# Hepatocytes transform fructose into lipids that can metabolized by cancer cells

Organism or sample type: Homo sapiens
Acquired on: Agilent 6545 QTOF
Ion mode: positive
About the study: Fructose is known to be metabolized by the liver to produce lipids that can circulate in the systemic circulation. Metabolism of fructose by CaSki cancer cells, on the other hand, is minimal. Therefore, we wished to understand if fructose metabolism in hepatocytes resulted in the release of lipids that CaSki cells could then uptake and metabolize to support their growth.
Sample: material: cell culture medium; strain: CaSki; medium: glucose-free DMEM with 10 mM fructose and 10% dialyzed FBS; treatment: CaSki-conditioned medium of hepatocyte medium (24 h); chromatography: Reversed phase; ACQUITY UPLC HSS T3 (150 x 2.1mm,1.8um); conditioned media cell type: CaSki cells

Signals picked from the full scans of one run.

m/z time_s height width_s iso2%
199.0 1091 3.6e2 8 -
792.6 1094 2.7e2 4 -
164.9 1094 4.3e2 11 -
202.9 1094 3.1e2 7 -
672.4 1095 3.0e2 5 -
760.5 1099 5.6e2 43 -
284.3 1101 2.8e2 5 -
413.4 1101 3.4e2 2 -
539.5 1102 4.8e2 6 -
678.5 1102 2.6e2 5 -
672.4 1102 2.3e2 2 -
374.4 1104 4.7e2 7 -
748.5 1105 3.7e2 26 -
589.4 1107 5.0e2 4 -
722.5 1108 2.4e2 4 -
864.5 1110 2.8e2 9 -
704.5 1111 4.0e2 35 -
792.6 1111 2.5e2 4 -
514.4 1111 7.3e2 7 -
199.0 1111 3.4e2 4 -
778.7 1112 4.0e2 8 -
748.5 1112 3.3e2 24 -
788.6 1113 4.0e2 4 -
672.4 1114 3.1e2 6 -
788.6 1114 4.8e2 4 -
216.9 1114 3.7e2 15 -
284.3 1115 3.0e2 11 -
440.4 1116 3.7e2 8 -
515.4 1116 4.5e2 10 -
501.4 1116 3.9e2 3 -
164.9 1116 3.0e2 19 -
484.4 1118 4.6e2 75 -
788.6 1118 2.9e2 4 -
537.5 1119 4.7e2 13 -
908.5 1119 3.0e2 4 -
864.5 1120 4.4e2 5 -
304.3 1123 3.6e2 5 -
580.4 1124 2.7e2 3 -
723.5 1129 5.3e2 9 -
520.5 1129 3.3e2 4 -
